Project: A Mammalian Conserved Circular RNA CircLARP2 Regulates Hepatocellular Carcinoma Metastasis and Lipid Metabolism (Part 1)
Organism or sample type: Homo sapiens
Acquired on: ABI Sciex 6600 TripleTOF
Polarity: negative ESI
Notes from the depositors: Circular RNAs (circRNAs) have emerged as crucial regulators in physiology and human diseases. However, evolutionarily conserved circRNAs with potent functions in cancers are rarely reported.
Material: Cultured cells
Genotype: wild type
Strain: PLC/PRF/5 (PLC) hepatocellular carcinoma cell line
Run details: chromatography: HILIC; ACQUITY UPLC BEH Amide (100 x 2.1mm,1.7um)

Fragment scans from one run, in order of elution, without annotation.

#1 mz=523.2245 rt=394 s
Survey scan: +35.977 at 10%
523.225	100
435.178	75
214.074	50
428.197	50
479.204	50
119.032	25
145.064	25
154.059	25
182.016	25
220.084	25
258.097	25
313.146	25
331.110	25
369.044	25
398.186	25
435.146	25
472.226	25
479.174	25

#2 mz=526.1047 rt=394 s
526.103	100
78.958	10
192.988	10
214.072	10
243.026	10
323.017	10
387.207	10
410.144	10
466.115	10
483.088	10

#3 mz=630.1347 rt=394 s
169.023	100
399.168	67
433.161	67
526.096	67
552.149	67
86.025	33
170.035	33
203.012	33
324.146	33
431.104	33
431.133	33
433.131	33
435.157	33
465.126	33
526.112	33

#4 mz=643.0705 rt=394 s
643.077	100
337.040	40
111.018	20
399.165	20
531.032	20
531.071	20

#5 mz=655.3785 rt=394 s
611.338	100
611.310	50

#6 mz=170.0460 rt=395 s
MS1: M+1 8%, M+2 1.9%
128.029	100

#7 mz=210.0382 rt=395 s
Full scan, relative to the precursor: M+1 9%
120.006	100

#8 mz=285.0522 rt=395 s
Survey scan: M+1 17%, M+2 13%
87.009	100
156.010	44
129.019	17
113.072	9

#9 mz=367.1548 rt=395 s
156.012	100
187.038	100
307.086	100
71.014	50
113.027	50
154.059	50
155.999	50
165.962	50
167.976	50
187.025	50
205.051	50
213.989	50
217.051	50
221.119	50
247.046	50
277.061	50

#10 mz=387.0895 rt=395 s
154.064	100
210.039	100
137.037	50
59.016	25
127.045	25
150.017	25
168.038	25
188.054	25
192.027	25
205.055	25
276.052	25
327.070	25

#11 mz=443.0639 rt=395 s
154.059	100
210.043	100
383.043	100
383.027	67
401.046	67
443.069	67
87.006	33
87.013	33
128.031	33
129.022	33
169.008	33
195.057	33
264.055	33
359.164	33

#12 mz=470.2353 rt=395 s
145.063	100
383.030	100
383.052	100
154.057	50
170.040	50
188.056	50
232.006	50
252.121	50
265.143	50
313.143	50
351.096	50
387.962	50
387.982	50
396.240	50
440.267	50
443.057	50

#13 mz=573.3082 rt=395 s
543.307	100
241.174	33
409.071	33
148.041	16
471.127	16
514.118	16
544.280	16
555.284	16

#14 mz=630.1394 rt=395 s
573.311	100
169.027	80
552.156	60
399.157	40
401.170	40
431.136	40
433.166	40
543.280	40
170.031	20
433.128	20
434.152	20
465.099	20
465.120	20
509.119	20
511.121	20
573.341	20
586.144	20

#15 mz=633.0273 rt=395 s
633.032	100
111.021	29
573.294	29
294.939	20
305.011	20
327.006	20
520.971	20
111.029	10
154.064	10
304.996	10
399.168	10
406.954	10
431.119	10
439.023	10
491.073	10
521.000	10
552.146	10

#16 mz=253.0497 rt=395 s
124.006	100
79.957	26
78.959	10
106.982	10
208.034	10
96.965	5
191.045	5

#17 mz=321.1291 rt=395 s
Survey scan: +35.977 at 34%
100.042	100
59.015	47
83.016	31
101.023	31
119.032	31
74.004	16
89.022	16
142.049	16
154.061	16
162.022	16

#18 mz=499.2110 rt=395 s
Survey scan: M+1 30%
154.063	100
469.196	100
499.206	100
155.064	50
228.095	50
241.130	50
439.188	50
111.021	25
144.057	25
174.979	25
188.054	25
196.104	25
212.098	25
258.106	25
274.129	25
285.113	25
285.125	25
286.998	25
320.026	25
323.032	25
394.170	25
418.182	25
470.207	25

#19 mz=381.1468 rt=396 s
157.058	100
154.070	40
294.063	40
294.083	40
337.120	40
59.014	20
102.051	20
113.070	20
119.028	20
137.032	20
176.040	20
188.050	20
282.002	20

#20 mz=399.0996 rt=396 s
188.050	100
210.037	100
114.058	67
144.068	67
154.061	67
170.042	67
176.045	67
195.092	67
59.013	33
102.051	33
110.072	33
112.042	33
128.037	33
136.038	33
145.059	33
207.090	33
225.094	33
283.176	33
295.011	33
369.184	33

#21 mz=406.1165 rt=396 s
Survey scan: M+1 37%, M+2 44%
61.988	100
59.010	33
81.045	33
114.054	33
154.056	33
170.058	33
284.137	33

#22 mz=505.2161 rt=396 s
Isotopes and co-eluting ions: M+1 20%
505.217	100
210.124	38
59.014	25
100.040	25
114.052	25
119.037	25
284.118	25
89.025	13
101.024	13
115.056	13
142.047	13
160.060	13
240.130	13
240.143	13
284.130	13
420.173	13
428.198	13
461.165	13
461.195	13
475.211	13

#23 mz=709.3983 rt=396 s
489.216	100
632.990	100
633.011	100
111.019	50
305.019	50
520.975	50
679.383	50
691.375	50

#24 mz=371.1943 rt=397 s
78.959	100
114.054	100
179.079	67
96.966	33
154.068	33
182.136	33
214.041	33
223.009	33
273.978	33

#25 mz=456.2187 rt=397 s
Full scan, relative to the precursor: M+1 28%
269.127	100
179.047	80
456.217	80
145.064	60
299.079	60
359.055	60
127.056	40
212.049	40
96.007	20
115.054	20
119.038	20
126.020	20
176.045	20
224.068	20
252.143	20
270.152	20
283.176	20
299.123	20
307.088	20
325.088	20
325.119	20
340.195	20
382.194	20
428.215	20

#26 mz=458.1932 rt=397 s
237.100	100
458.197	100
87.009	40
129.014	40
343.163	40
119.032	20
154.063	20
168.020	20
193.115	20
278.021	20
321.123	20
360.032	20
375.069	20
456.205	20
456.238	20

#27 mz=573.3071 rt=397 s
573.311	100
543.293	90
241.178	22
359.047	22
458.185	22
148.041	11
217.069	11
237.093	11
404.155	11
486.212	11
486.240	11
530.259	11
544.283	11
555.261	11

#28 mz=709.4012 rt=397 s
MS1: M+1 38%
709.402	100
437.270	9
543.287	9
573.318	9
679.371	9
529.243	3
624.330	3
631.142	3
707.136	3

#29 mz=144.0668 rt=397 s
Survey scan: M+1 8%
99.917	100

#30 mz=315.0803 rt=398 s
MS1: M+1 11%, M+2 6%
146.048	100
102.058	72
128.037	50
168.029	43

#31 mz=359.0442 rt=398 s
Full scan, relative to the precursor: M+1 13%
168.027	100
146.049	30
128.039	13
272.090	10
102.059	8
100.041	7
211.072	5
341.027	5

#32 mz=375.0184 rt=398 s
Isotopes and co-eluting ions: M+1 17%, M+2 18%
168.029	100
301.146	16
100.042	10
145.100	10
215.152	10
272.090	10
126.020	7
184.007	7
202.118	7
359.044	7

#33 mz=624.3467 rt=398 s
299.084	100
179.041	30
96.011	24
127.052	24
224.064	18
580.317	18
153.070	12
197.060	12
202.068	12
307.093	12
307.108	12
325.114	12
109.038	6
197.070	6
210.085	6
580.297	6

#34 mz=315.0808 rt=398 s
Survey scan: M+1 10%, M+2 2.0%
146.049	100
102.058	51
128.036	45
168.025	44
100.041	7

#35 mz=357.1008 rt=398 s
128.032	100
78.956	67
114.018	67
114.054	67
116.031	67
146.041	67
154.028	67
168.038	67
170.058	67
188.054	67
59.011	33
59.017	33
70.033	33
87.005	33
97.048	33
102.057	33
154.061	33
158.054	33
168.005	33
170.046	33
193.107	33
197.068	33
210.031	33
210.997	33
271.083	33
312.077	33

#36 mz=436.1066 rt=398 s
87.010	100
267.073	40
129.020	27
146.048	27
168.029	20
215.154	20
145.103	13
256.052	13
301.154	13
85.027	7
116.037	7
158.129	7
167.041	7
183.995	7
215.084	7
256.034	7
257.150	7
298.050	7
301.171	7

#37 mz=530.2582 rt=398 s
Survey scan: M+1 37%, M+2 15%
486.231	100
530.252	50
369.147	18
87.010	12
167.047	12
184.068	12
201.098	12
353.023	12
353.036	12
486.188	12
116.036	6
116.071	6
130.058	6
146.044	6
148.050	6
212.920	6
241.091	6
244.124	6
256.038	6
267.068	6
301.149	6
339.045	6
410.112	6
487.210	6
512.230	6

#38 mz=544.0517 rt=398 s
146.048	100
359.042	46
353.028	29
128.036	16
486.222	16
486.243	16
375.015	11
500.277	11
147.039	5
147.053	5
241.093	5
323.118	5
331.169	5
337.058	5
360.051	5
367.165	5
500.192	5
500.258	5
526.235	5
526.293	5
530.243	5
530.285	5

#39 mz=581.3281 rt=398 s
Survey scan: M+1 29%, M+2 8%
581.333	100
375.015	18
146.046	14
353.034	14
355.231	14
359.036	14
128.034	9
225.087	9
113.070	5
181.100	5
267.135	5
323.196	5
331.000	5
339.156	5
375.036	5
466.275	5
486.225	5
549.294	5

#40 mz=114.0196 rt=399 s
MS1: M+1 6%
42.000	100

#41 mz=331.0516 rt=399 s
146.044	100
78.956	60
128.034	52
102.058	24
171.003	20
202.002	15
154.063	12
162.024	12
116.927	8
152.990	8
183.989	8
269.042	8
313.029	8
314.014	8

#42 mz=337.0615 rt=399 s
146.046	100
128.034	28
102.055	24
168.027	15

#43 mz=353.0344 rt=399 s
146.044	100
102.055	46
128.034	22
168.027	10
335.021	10

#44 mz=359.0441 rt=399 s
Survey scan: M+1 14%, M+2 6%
168.029	100
359.042	37
272.093	10
88.042	7
100.042	7
174.051	7
102.055	5
134.058	5
146.046	5
146.053	5
353.026	5

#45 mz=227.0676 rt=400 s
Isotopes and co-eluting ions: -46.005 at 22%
112.018	100

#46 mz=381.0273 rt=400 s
174.045	100
88.038	50
130.053	50
72.009	34
112.040	34
114.016	34
115.006	34
294.073	34
363.020	34
105.996	17
128.028	17
156.029	17
157.061	17
172.028	17
173.021	17
180.065	17
202.046	17
263.979	17
363.004	17

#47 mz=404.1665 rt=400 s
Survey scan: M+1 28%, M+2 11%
59.018	100
100.037	100
183.076	100
89.029	67
183.062	67
88.037	33
96.012	33
101.024	33
129.035	33
130.052	33
168.027	33
174.032	33
197.014	33
214.057	33

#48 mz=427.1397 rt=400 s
145.063	100
96.008	50
146.053	50
58.028	25
59.013	25
78.959	25
96.016	25
96.969	25
115.042	25
115.049	25
127.045	25
174.039	25
179.043	25
187.071	25
188.988	25
231.059	25
259.001	25
313.141	25
354.204	25
398.220	25

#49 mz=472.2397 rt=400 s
428.224	100
145.064	75
174.047	50
309.974	50
375.012	50
398.212	50
442.247	50
126.018	25
128.031	25
154.071	25
155.043	25
267.064	25
303.005	25
313.151	25
354.204	25
368.213	25
373.009	25
387.039	25
398.223	25
428.189	25
430.028	25
437.229	25
454.035	25

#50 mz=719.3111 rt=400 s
428.215	100
550.068	100
146.043	67
337.045	67
675.309	67
313.143	33
337.082	33
472.232	33
550.035	33
551.054	33

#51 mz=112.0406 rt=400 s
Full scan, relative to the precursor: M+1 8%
41.999	100
